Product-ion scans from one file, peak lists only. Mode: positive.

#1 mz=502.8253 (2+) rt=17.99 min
#mz,Relative intensity
88.1122,21
164.9298,24
266.8783,18
284.8887,50
288.8601,4
306.8707,11
368.8266,19
382.8648,2
386.8372,100
404.8479,73

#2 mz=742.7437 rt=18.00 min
#mz,Relative intensity
58.0171,3
59.0495,3
80.1011,3
142.9485,5
408.8216,6
426.8283,7
510.7684,39
528.7776,100
546.7894,78

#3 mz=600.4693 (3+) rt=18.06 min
#mz,Relative intensity
133.0860,14
164.9297,2
177.1118,10
266.8780,2
284.8894,7
306.8731,2
382.8668,2
386.8379,29
404.8477,100
415.2551,28
502.8285,3
600.4720,7
923.5394,2
1309.3569,2

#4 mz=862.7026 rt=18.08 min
#mz,Relative intensity
142.0003,24
158.9201,25
174.9068,27
550.7553,100
568.7659,100
630.7251,37
743.5500,29

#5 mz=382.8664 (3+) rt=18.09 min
#mz,Relative intensity
142.9481,9
164.9301,67
244.8958,6
262.9068,19
266.8782,41
284.8888,100
346.8445,4
364.8550,5
382.8654,3

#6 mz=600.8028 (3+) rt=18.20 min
#mz,Relative intensity
133.0855,8
164.9301,2
177.1119,4
284.8896,10
368.8269,2
382.8648,2
386.8373,28
404.8477,100
415.2541,15
502.8279,3
1279.8182,2
1343.4905,2
1493.0177,3

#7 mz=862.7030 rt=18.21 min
#mz,Relative intensity
78.9408,20
84.0511,21
435.3293,27
478.5609,25
506.2853,24
550.7570,100
630.7233,29
648.7349,37
666.7504,39

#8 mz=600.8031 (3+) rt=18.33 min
#mz,Relative intensity
133.0855,8
177.1115,2
284.8888,9
339.2863,3
358.7965,2
368.8297,2
371.2307,3
382.8660,2
386.8365,26
404.8472,100
415.2545,13
423.0501,2
502.8247,2
640.3328,3
717.1566,2
846.5074,2
1021.8622,3

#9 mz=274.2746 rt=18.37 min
#mz,Relative intensity
180.7952,1
274.2741,100

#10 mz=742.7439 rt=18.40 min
#mz,Relative intensity
85.9539,5
142.9482,8
153.9159,5
306.9608,7
426.8304,10
448.0765,6
503.0483,5
510.7671,45
528.7794,100
546.7891,59
598.8604,7
608.7358,7

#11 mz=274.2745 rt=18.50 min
#mz,Relative intensity
94.0509,1
158.7034,1
274.2741,100

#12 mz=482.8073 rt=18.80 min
#mz,Relative intensity
54.9266,2
98.8702,2
114.0923,3
187.0762,2
304.8627,3
366.8199,23
384.8294,100
482.8028,10

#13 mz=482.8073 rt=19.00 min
#mz,Relative intensity
235.2153,3
258.0725,2
300.1776,2
316.2803,2
341.2478,2
366.8193,18
384.8297,100
402.8391,3
482.8048,5

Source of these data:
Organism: Homo sapiens
Acquired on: Thermo Q Exactive Orbitrap
Genotype: THEM6 knockout 2 (CRISPR)
Material: prostate cancer cells
Strain: 22Rv1
Extract: butanol-methanol 1:1
Sample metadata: chromatography: Reversed phase; Acquity CSH C18 (100 x 2.1mm, 1.7um); condition: 22rv1_T6_KO2
Data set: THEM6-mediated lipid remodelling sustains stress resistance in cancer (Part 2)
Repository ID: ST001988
